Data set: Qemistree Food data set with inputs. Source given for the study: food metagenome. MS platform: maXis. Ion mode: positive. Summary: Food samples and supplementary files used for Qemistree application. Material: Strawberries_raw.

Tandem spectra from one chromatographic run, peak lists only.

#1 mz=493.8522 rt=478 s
448.2950 -> I=17
447.3025 -> I=58
429.2773 -> I=18
405.2218 -> I=17
389.2548 -> I=100
371.2414 -> I=23
347.1752 -> I=30
331.2118 -> I=52
313.2024 -> I=39
310.1904 -> I=26
289.1369 -> I=17
281.1718 -> I=27
273.1692 -> I=27
252.1521 -> I=33
249.1025 -> I=22
232.1346 -> I=27
223.1290 -> I=18
203.1129 -> I=77
194.1049 -> I=21
175.1335 -> I=44
174.0906 -> I=23
117.0905 -> I=31

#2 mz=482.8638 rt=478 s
449.3044 -> I=5
448.2943 -> I=10
447.2943 -> I=100
445.2814 -> I=8
430.2923 -> I=5
429.2827 -> I=13
390.2554 -> I=9
389.2522 -> I=87
371.2421 -> I=28
331.2082 -> I=45
329.1932 -> I=6
314.2029 -> I=13
313.2021 -> I=29
273.1660 -> I=15
271.1526 -> I=5
255.1584 -> I=12
176.1353 -> I=5
175.1328 -> I=19
157.1199 -> I=5
117.0904 -> I=26
87.0452 -> I=6
59.0510 -> I=10

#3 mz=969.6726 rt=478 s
969.6725 -> I=100
117.0916 -> I=1

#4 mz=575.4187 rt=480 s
575.4143 -> I=100
435.3495 -> I=22
263.2373 -> I=4

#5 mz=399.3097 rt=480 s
399.3100 -> I=100
397.2377 -> I=16
133.9754 -> I=4

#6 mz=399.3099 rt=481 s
399.3094 -> I=100
397.2349 -> I=14

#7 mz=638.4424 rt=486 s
636.4158 -> I=10
635.4146 -> I=19
499.4363 -> I=6
498.4240 -> I=39
497.4215 -> I=100
313.2712 -> I=7
241.1823 -> I=7
239.2383 -> I=7
228.1957 -> I=5
167.1424 -> I=4
149.1304 -> I=6
133.0843 -> I=6
109.0987 -> I=3

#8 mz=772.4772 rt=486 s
772.4812 -> I=7
754.4590 -> I=5
632.4615 -> I=19
631.4587 -> I=30
631.4053 -> I=8
615.4571 -> I=6
614.4528 -> I=39
613.4474 -> I=84
478.2935 -> I=7
398.2411 -> I=7
397.2404 -> I=13
352.2164 -> I=7
351.2165 -> I=12
338.2803 -> I=7
337.2769 -> I=12
320.2300 -> I=4
295.1903 -> I=12
278.1848 -> I=14
277.1809 -> I=100
249.1861 -> I=23
231.1747 -> I=7
137.0604 -> I=11

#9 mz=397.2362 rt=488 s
397.2358 -> I=100
379.3195 -> I=20

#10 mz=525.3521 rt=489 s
525.3526 -> I=100
523.3417 -> I=1
522.8416 -> I=2
522.3425 -> I=2
505.3358 -> I=1
448.2946 -> I=1
447.2967 -> I=2
389.2523 -> I=2
331.2115 -> I=1
327.2033 -> I=2
310.1905 -> I=1
232.1341 -> I=1
177.1104 -> I=1
175.1317 -> I=1
133.0868 -> I=3
117.0910 -> I=1
89.0592 -> I=2

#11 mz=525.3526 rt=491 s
525.3527 -> I=100
523.3447 -> I=1
522.8473 -> I=2
522.3451 -> I=3
505.3372 -> I=1
447.2953 -> I=2
389.2522 -> I=2
371.2453 -> I=1
331.2101 -> I=1
313.1987 -> I=1
117.0909 -> I=1

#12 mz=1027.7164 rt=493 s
1027.7139 -> I=100
175.1335 -> I=1

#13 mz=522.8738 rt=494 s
506.3399 -> I=20
505.3352 -> I=64
493.3218 -> I=19
448.2987 -> I=36
447.2951 -> I=100
389.2550 -> I=98
371.2388 -> I=15
347.1757 -> I=31
331.2106 -> I=39
313.2000 -> I=38
310.1916 -> I=17
281.1693 -> I=28
255.1590 -> I=14
252.1500 -> I=19
233.1779 -> I=17
232.1335 -> I=28
203.1111 -> I=47
184.0750 -> I=22
175.1328 -> I=29
174.0937 -> I=26
157.1077 -> I=15
117.0933 -> I=50

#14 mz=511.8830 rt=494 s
506.3327 -> I=13
505.3364 -> I=73
503.3257 -> I=8
487.3255 -> I=7
448.3013 -> I=12
447.2935 -> I=89
445.2750 -> I=10
429.2840 -> I=13
390.2550 -> I=17
389.2532 -> I=100
387.2421 -> I=6
371.2400 -> I=25
331.2115 -> I=45
314.2032 -> I=11
313.1994 -> I=32
255.1582 -> I=15
233.1725 -> I=10
191.1821 -> I=8
175.1328 -> I=23
157.1238 -> I=13
117.0929 -> I=38
99.0804 -> I=6

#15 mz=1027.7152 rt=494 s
1027.7151 -> I=100
175.1348 -> I=1
117.0901 -> I=1

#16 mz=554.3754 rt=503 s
554.3739 -> I=100
552.3743 -> I=1
551.8651 -> I=2
551.3632 -> I=2
505.3400 -> I=2
447.2869 -> I=1
445.2758 -> I=1
389.2525 -> I=2
371.2382 -> I=1
331.2122 -> I=1
313.1964 -> I=1
117.0939 -> I=1

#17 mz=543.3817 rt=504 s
506.3401 -> I=15
505.3380 -> I=55
503.3215 -> I=8
487.3304 -> I=7
449.3074 -> I=6
448.2990 -> I=21
447.2938 -> I=100
445.2745 -> I=9
429.2788 -> I=13
390.2558 -> I=15
389.2510 -> I=75
371.2420 -> I=20
332.2182 -> I=6
331.2120 -> I=36
314.2006 -> I=7
313.2001 -> I=27
273.1706 -> I=6
233.1738 -> I=17
175.1333 -> I=24
157.1247 -> I=11
117.0918 -> I=39
99.0823 -> I=10

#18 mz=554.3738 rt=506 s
554.3733 -> I=100
552.3660 -> I=1
551.8645 -> I=1
551.3627 -> I=2
505.3372 -> I=1
447.2959 -> I=1
389.2534 -> I=2
331.2122 -> I=1
313.2000 -> I=1
175.1337 -> I=1
117.0917 -> I=1

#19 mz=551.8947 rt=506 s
506.3308 -> I=16
505.3355 -> I=47
503.3257 -> I=19
448.2964 -> I=27
447.2964 -> I=93
445.2783 -> I=13
429.2831 -> I=10
390.2567 -> I=23
389.2530 -> I=100
371.2404 -> I=16
331.2120 -> I=35
313.2001 -> I=26
310.1913 -> I=13
281.1703 -> I=14
255.1554 -> I=10
252.1521 -> I=11
233.1760 -> I=18
203.1134 -> I=18
186.1247 -> I=12
175.1346 -> I=38
157.1066 -> I=15
117.0909 -> I=39

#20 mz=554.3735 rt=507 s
554.3732 -> I=100
552.3669 -> I=1
551.8668 -> I=1
551.3647 -> I=2
505.3367 -> I=1
447.2932 -> I=2
389.2545 -> I=2
331.2109 -> I=1
313.2004 -> I=1
175.1335 -> I=1
117.0916 -> I=1

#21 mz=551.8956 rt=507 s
545.3671 -> I=11
506.3393 -> I=25
505.3360 -> I=86
448.3011 -> I=22
447.2949 -> I=100
429.2895 -> I=15
405.2161 -> I=12
390.2523 -> I=13
389.2534 -> I=87
371.2429 -> I=23
331.2086 -> I=44
313.2000 -> I=37
310.1931 -> I=13
281.1697 -> I=14
273.1701 -> I=15
255.1588 -> I=12
233.1741 -> I=18
232.1330 -> I=16
203.1114 -> I=17
175.1335 -> I=36
157.1051 -> I=17
117.0924 -> I=57

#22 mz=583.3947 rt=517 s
583.3944 -> I=100
581.3968 -> I=1
580.8856 -> I=1
580.3871 -> I=1
563.3775 -> I=1
505.3372 -> I=1
448.2976 -> I=1
447.2980 -> I=2
390.2532 -> I=1
389.2528 -> I=2
332.2124 -> I=1
331.2115 -> I=1
313.1985 -> I=1
175.1352 -> I=1
157.1090 -> I=1
117.0902 -> I=1

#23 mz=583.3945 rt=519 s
583.3945 -> I=100
580.8870 -> I=1
580.3867 -> I=1
563.3766 -> I=1
505.3385 -> I=1
448.2990 -> I=1
447.2955 -> I=1
389.2500 -> I=2
331.2086 -> I=1
313.2028 -> I=1
175.1330 -> I=1
117.0911 -> I=1

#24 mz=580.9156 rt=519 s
564.3790 -> I=12
563.3802 -> I=30
545.3679 -> I=10
506.3434 -> I=16
505.3368 -> I=68
503.3218 -> I=12
487.3278 -> I=11
448.2963 -> I=16
447.2961 -> I=100
445.2786 -> I=11
390.2546 -> I=11
389.2544 -> I=65
371.2413 -> I=21
331.2129 -> I=31
313.2004 -> I=17
255.1564 -> I=10
233.1740 -> I=19
186.1241 -> I=23
175.1340 -> I=36
157.1230 -> I=14
157.1044 -> I=14
117.0905 -> I=45

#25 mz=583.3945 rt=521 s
583.3942 -> I=100
580.8887 -> I=1
580.3843 -> I=1
563.3794 -> I=1
505.3389 -> I=1
447.2943 -> I=2
389.2521 -> I=2
331.2119 -> I=1
313.2008 -> I=1
175.1344 -> I=1
117.0926 -> I=1

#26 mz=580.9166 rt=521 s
564.3788 -> I=12
563.3795 -> I=50
561.3624 -> I=11
506.3416 -> I=26
505.3383 -> I=72
503.3171 -> I=9
448.2975 -> I=24
447.2941 -> I=97
445.2796 -> I=12
429.2829 -> I=9
390.2548 -> I=20
389.2534 -> I=100
371.2427 -> I=19
331.2113 -> I=41
314.2023 -> I=10
313.2014 -> I=30
255.1566 -> I=9
233.1760 -> I=24
186.1245 -> I=12
175.1348 -> I=41
157.1039 -> I=24
117.0918 -> I=47

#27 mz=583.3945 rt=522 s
583.3939 -> I=100
580.8867 -> I=1
580.3868 -> I=1
563.3766 -> I=1
505.3355 -> I=1
447.2942 -> I=2
389.2538 -> I=2
331.2097 -> I=1
313.2023 -> I=1
175.1348 -> I=1
117.0918 -> I=1

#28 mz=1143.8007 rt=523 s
1143.7994 -> I=100
1140.8452 -> I=1
117.0922 -> I=1

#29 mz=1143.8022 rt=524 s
1143.7985 -> I=100
175.1344 -> I=1
117.0924 -> I=1

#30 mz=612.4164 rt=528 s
612.4147 -> I=100
609.4102 -> I=2
540.2487 -> I=3
539.2451 -> I=18
505.3396 -> I=2
447.2945 -> I=2
389.2579 -> I=2

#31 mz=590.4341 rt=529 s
565.2836 -> I=7
564.2380 -> I=5
534.2585 -> I=28
533.2568 -> I=100
506.2293 -> I=4
505.2254 -> I=11
492.2528 -> I=6
462.2403 -> I=3
461.2352 -> I=11
460.2261 -> I=11
459.2203 -> I=4
447.2208 -> I=4

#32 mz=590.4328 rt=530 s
575.2603 -> I=4
565.2836 -> I=8
564.2363 -> I=7
534.2619 -> I=26
533.2570 -> I=100
505.2259 -> I=16
492.2541 -> I=5
462.2448 -> I=3
461.2371 -> I=11
460.2238 -> I=9
447.2225 -> I=4
431.1872 -> I=4
175.1345 -> I=7
157.1227 -> I=6
117.0910 -> I=10
115.0759 -> I=4
108.0865 -> I=6
87.0461 -> I=3

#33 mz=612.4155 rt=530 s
612.4156 -> I=100
609.9120 -> I=1
609.4020 -> I=1
563.3758 -> I=1
539.2437 -> I=2
505.3375 -> I=1
447.2913 -> I=2
389.2531 -> I=1
371.2439 -> I=1
331.1974 -> I=1
313.2039 -> I=1
175.1348 -> I=1
117.0908 -> I=1

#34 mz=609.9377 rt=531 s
564.3895 -> I=13
563.3813 -> I=44
539.2428 -> I=12
506.3512 -> I=13
505.3360 -> I=100
448.2966 -> I=26
447.2971 -> I=65
390.2537 -> I=14
389.2491 -> I=69
331.2104 -> I=21
313.1981 -> I=27
273.1552 -> I=11
255.1610 -> I=21
233.1747 -> I=24
186.1248 -> I=18
175.1343 -> I=24
157.1246 -> I=12
157.1037 -> I=24
117.0916 -> I=65
115.0766 -> I=11

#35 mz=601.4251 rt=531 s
564.3800 -> I=14
563.3799 -> I=52
506.3386 -> I=21
505.3374 -> I=71
503.3213 -> I=11
448.2977 -> I=27
447.2949 -> I=100
445.2809 -> I=9
429.2818 -> I=13
390.2561 -> I=17
389.2539 -> I=86
371.2419 -> I=18
331.2112 -> I=35
313.1998 -> I=25
255.1564 -> I=11
233.1766 -> I=13
175.1336 -> I=29
157.1237 -> I=14
157.1054 -> I=11
117.0912 -> I=45
115.0759 -> I=11
99.0803 -> I=8

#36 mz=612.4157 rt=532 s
612.4155 -> I=100
609.4077 -> I=1
563.3837 -> I=1
505.3377 -> I=1
447.2939 -> I=2
389.2550 -> I=2
331.2098 -> I=1
117.0907 -> I=1

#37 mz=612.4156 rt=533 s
612.4158 -> I=100
609.4078 -> I=1
563.3785 -> I=1
505.3376 -> I=1
447.2956 -> I=2
389.2523 -> I=1
331.2109 -> I=1
313.1977 -> I=1
175.1333 -> I=1
117.0913 -> I=1

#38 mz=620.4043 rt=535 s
620.4037 -> I=10
559.0239 -> I=4
558.0173 -> I=36
541.0104 -> I=10
540.0084 -> I=100
478.9906 -> I=3
477.9912 -> I=38
475.9955 -> I=21
457.9812 -> I=4
455.9903 -> I=16
415.9750 -> I=13
413.9788 -> I=12
395.9686 -> I=4
393.9737 -> I=18
373.9639 -> I=4
353.9588 -> I=4
351.9658 -> I=6
333.9503 -> I=3
331.9560 -> I=10
290.9271 -> I=4
289.9429 -> I=4
269.9372 -> I=3

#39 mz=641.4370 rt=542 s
641.4355 -> I=100
639.3789 -> I=1
638.4145 -> I=1
620.3990 -> I=1
505.3388 -> I=2
447.3018 -> I=3
389.2639 -> I=1
175.1336 -> I=1

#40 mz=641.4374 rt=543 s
641.4363 -> I=100
622.4232 -> I=1
621.4247 -> I=1
564.3730 -> I=1
563.3882 -> I=1
506.3376 -> I=1
505.3364 -> I=2
447.2942 -> I=3
389.2553 -> I=1
371.2421 -> I=1
331.2132 -> I=1
233.1725 -> I=1
186.1230 -> I=1
175.1311 -> I=1
117.0939 -> I=1

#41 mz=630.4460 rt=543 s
622.4218 -> I=16
621.4216 -> I=35
564.3842 -> I=18
563.3780 -> I=50
562.3730 -> I=10
506.3406 -> I=23
505.3384 -> I=75
503.3167 -> I=10
448.2957 -> I=26
447.2956 -> I=100
445.2775 -> I=9
429.2876 -> I=9
390.2585 -> I=15
389.2529 -> I=80
371.2432 -> I=12
331.2109 -> I=30
313.2002 -> I=23
255.1584 -> I=12
233.1773 -> I=22
175.1338 -> I=40
157.1244 -> I=16
117.0930 -> I=52

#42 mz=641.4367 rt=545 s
641.4363 -> I=100
621.4200 -> I=1
563.3804 -> I=1
505.3372 -> I=2
448.2982 -> I=1
447.2950 -> I=2
389.2518 -> I=1
331.2109 -> I=1
313.1985 -> I=1
233.1747 -> I=1
175.1354 -> I=1
157.1051 -> I=1
117.0913 -> I=1

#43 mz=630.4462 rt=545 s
621.4192 -> I=39
619.4012 -> I=11
564.3815 -> I=16
563.3796 -> I=53
506.3399 -> I=21
505.3385 -> I=87
503.3240 -> I=11
448.2971 -> I=23
447.2951 -> I=100
429.2829 -> I=12
390.2539 -> I=18
389.2522 -> I=91
371.2425 -> I=21
331.2095 -> I=29
313.1999 -> I=20
255.1589 -> I=11
233.1771 -> I=20
186.1255 -> I=12
175.1347 -> I=33
157.1209 -> I=14
157.1062 -> I=17
117.0911 -> I=46

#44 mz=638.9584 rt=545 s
621.4210 -> I=42
564.3815 -> I=25
563.3757 -> I=53
561.3608 -> I=14
506.3389 -> I=27
505.3370 -> I=82
503.3290 -> I=15
448.2980 -> I=27
447.2948 -> I=100
390.2591 -> I=21
389.2551 -> I=93
371.2470 -> I=23
331.2123 -> I=30
313.1991 -> I=31
233.1777 -> I=22
186.1258 -> I=45
175.1344 -> I=53
157.1241 -> I=18
157.1028 -> I=19
117.0912 -> I=49
115.0769 -> I=14
99.0807 -> I=17

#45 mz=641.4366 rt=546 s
641.4368 -> I=100
621.4185 -> I=1
563.3773 -> I=1
505.3358 -> I=2
447.2943 -> I=2
389.2533 -> I=2
331.2112 -> I=1
313.1995 -> I=1
175.1344 -> I=1
117.0921 -> I=1

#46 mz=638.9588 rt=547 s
637.2973 -> I=27
636.2913 -> I=100
635.2884 -> I=49
621.4211 -> I=28
576.2714 -> I=36
575.2661 -> I=25
563.3793 -> I=41
506.3425 -> I=19
505.3376 -> I=61
448.2976 -> I=18
447.2934 -> I=76
390.2574 -> I=11
389.2542 -> I=66
371.2409 -> I=12
331.2113 -> I=27
313.1997 -> I=22
233.1770 -> I=15
186.1252 -> I=17
175.1346 -> I=33
157.1211 -> I=12
157.1041 -> I=20
117.0919 -> I=32

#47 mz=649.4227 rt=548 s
649.4227 -> I=100
521.4160 -> I=14
365.1567 -> I=4
338.1122 -> I=5
337.1061 -> I=30
319.1785 -> I=4
307.1043 -> I=4
290.1598 -> I=7
262.1333 -> I=5
261.1358 -> I=8
233.1714 -> I=6
232.1187 -> I=6
204.0905 -> I=7
203.0947 -> I=19
175.1322 -> I=8
175.0726 -> I=7
174.0763 -> I=14
115.0717 -> I=4
108.0831 -> I=4

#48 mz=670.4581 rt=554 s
670.4580 -> I=100
668.9412 -> I=1
668.4109 -> I=1
667.4000 -> I=4
632.9427 -> I=1
632.4415 -> I=2
563.3807 -> I=1
505.3358 -> I=3
447.2975 -> I=3
389.2554 -> I=3
365.1094 -> I=1
287.0548 -> I=1
283.2654 -> I=1
215.1448 -> I=1
184.0708 -> I=1
117.0936 -> I=1

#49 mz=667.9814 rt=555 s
632.4332 -> I=27
622.0244 -> I=41
621.4245 -> I=46
564.3849 -> I=32
563.3741 -> I=100
506.3335 -> I=39
505.3416 -> I=82
448.2975 -> I=33
447.2965 -> I=96
389.2533 -> I=80
331.2105 -> I=32
313.2059 -> I=40
203.0553 -> I=27
197.1131 -> I=30
186.1274 -> I=54
175.1330 -> I=52
157.1179 -> I=67
117.0924 -> I=60

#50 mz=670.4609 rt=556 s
670.4606 -> I=100
621.4236 -> I=1
564.3849 -> I=1
563.3817 -> I=2
506.3445 -> I=1
505.3388 -> I=2
448.3012 -> I=1
447.2942 -> I=3
389.2534 -> I=2
371.2440 -> I=1
331.2108 -> I=1
186.1232 -> I=1
175.1350 -> I=1
157.1040 -> I=1
117.0930 -> I=1

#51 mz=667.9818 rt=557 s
622.4255 -> I=13
621.4224 -> I=44
564.3813 -> I=12
563.3845 -> I=68
506.3446 -> I=27
505.3405 -> I=60
448.3001 -> I=18
447.2954 -> I=100
390.2557 -> I=11
389.2528 -> I=78
371.2361 -> I=10
331.2101 -> I=48
313.2042 -> I=12
233.1777 -> I=17
215.1464 -> I=12
186.1277 -> I=36
175.1343 -> I=36
157.1244 -> I=13
157.1053 -> I=12
118.0951 -> I=14
117.0907 -> I=56
115.0751 -> I=11

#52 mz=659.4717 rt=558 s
622.4295 -> I=15
621.4235 -> I=37
564.3864 -> I=18
563.3826 -> I=60
517.4333 -> I=11
506.3451 -> I=21
505.3403 -> I=73
503.3276 -> I=13
448.3044 -> I=22
447.2974 -> I=100
390.2607 -> I=16
389.2562 -> I=86
371.2465 -> I=14
331.2126 -> I=26
313.2016 -> I=22
233.1774 -> I=20
186.1267 -> I=12
175.1346 -> I=35
157.1233 -> I=13
157.1058 -> I=14
117.0926 -> I=46
99.0816 -> I=10

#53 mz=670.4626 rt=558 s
670.4626 -> I=100
621.4236 -> I=1
563.3794 -> I=1
506.3424 -> I=1
505.3410 -> I=2
448.3002 -> I=1
447.2994 -> I=2
389.2571 -> I=2
331.2123 -> I=1
313.2039 -> I=1
186.1266 -> I=1
175.1358 -> I=1
117.0926 -> I=1

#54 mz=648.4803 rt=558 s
483.3651 -> I=6
425.3177 -> I=12
367.2705 -> I=11
337.1079 -> I=14
309.2287 -> I=11
291.2237 -> I=9
251.1889 -> I=6
233.1785 -> I=32
176.1385 -> I=8
175.1349 -> I=70
166.1305 -> I=12
157.1252 -> I=62
137.1085 -> I=30
118.0954 -> I=8
117.0931 -> I=100
115.0767 -> I=32
108.0875 -> I=65
101.0978 -> I=8
99.0822 -> I=32
87.0456 -> I=51
79.0655 -> I=11
59.0516 -> I=7

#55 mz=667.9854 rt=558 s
622.4307 -> I=14
621.4228 -> I=52
564.3873 -> I=22
563.3824 -> I=62
561.3662 -> I=10
506.3441 -> I=29
505.3396 -> I=89
503.3231 -> I=16
448.3041 -> I=28
447.2985 -> I=100
429.2851 -> I=11
390.2583 -> I=20
389.2563 -> I=79
371.2458 -> I=15
331.2128 -> I=33
313.2042 -> I=24
233.1766 -> I=34
215.1503 -> I=13
186.1270 -> I=32
175.1346 -> I=37
157.1066 -> I=27
117.0932 -> I=47

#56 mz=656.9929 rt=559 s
622.4307 -> I=15
621.4262 -> I=43
564.3873 -> I=16
563.3835 -> I=65
561.3674 -> I=12
506.3438 -> I=17
505.3405 -> I=85
503.3239 -> I=12
448.3033 -> I=20
447.2993 -> I=100
445.2819 -> I=11
390.2594 -> I=14
389.2560 -> I=85
371.2463 -> I=17
331.2137 -> I=29
313.2029 -> I=24
233.1784 -> I=20
175.1353 -> I=41
157.1219 -> I=12
157.1063 -> I=15
117.0927 -> I=51
99.0823 -> I=11

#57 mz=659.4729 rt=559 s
622.4307 -> I=13
621.4263 -> I=42
564.3854 -> I=17
563.3857 -> I=61
506.3456 -> I=23
505.3413 -> I=82
503.3259 -> I=10
448.3012 -> I=22
447.2998 -> I=100
390.2615 -> I=18
389.2571 -> I=89
371.2469 -> I=15
331.2140 -> I=31
313.2047 -> I=24
233.1790 -> I=20
186.1275 -> I=14
175.1358 -> I=34
157.1247 -> I=14
157.1062 -> I=14
117.0931 -> I=42
115.0774 -> I=12
99.0821 -> I=10

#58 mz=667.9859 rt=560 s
622.4267 -> I=18
621.4246 -> I=41
564.3875 -> I=15
563.3839 -> I=64
561.3670 -> I=11
506.3459 -> I=19
505.3417 -> I=86
503.3223 -> I=11
448.3023 -> I=29
447.3002 -> I=100
390.2610 -> I=20
389.2571 -> I=83
371.2467 -> I=14
331.2146 -> I=28
313.2052 -> I=22
233.1783 -> I=25
215.1498 -> I=9
186.1268 -> I=27
175.1349 -> I=38
157.1232 -> I=18
157.1056 -> I=22
117.0927 -> I=41

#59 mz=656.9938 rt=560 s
622.4300 -> I=12
621.4254 -> I=46
619.4132 -> I=11
564.3867 -> I=17
563.3840 -> I=60
561.3694 -> I=10
506.3464 -> I=17
505.3413 -> I=89
448.3030 -> I=19
447.2989 -> I=100
445.2833 -> I=10
390.2602 -> I=14
389.2570 -> I=84
371.2467 -> I=16
331.2144 -> I=30
313.2028 -> I=24
233.1781 -> I=21
186.1274 -> I=10
175.1359 -> I=35
157.1240 -> I=13
157.1072 -> I=14
117.0929 -> I=45

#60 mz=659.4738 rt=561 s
622.4299 -> I=15
621.4257 -> I=44
564.3890 -> I=19
563.3843 -> I=64
561.3663 -> I=14
506.3457 -> I=24
505.3421 -> I=83
503.3260 -> I=13
448.3027 -> I=23
447.2999 -> I=100
390.2606 -> I=18
389.2570 -> I=89
371.2454 -> I=18
331.2143 -> I=29
313.2035 -> I=27
233.1787 -> I=17
186.1277 -> I=11
175.1358 -> I=35
157.1249 -> I=12
157.1064 -> I=14
117.0929 -> I=51
115.0772 -> I=11
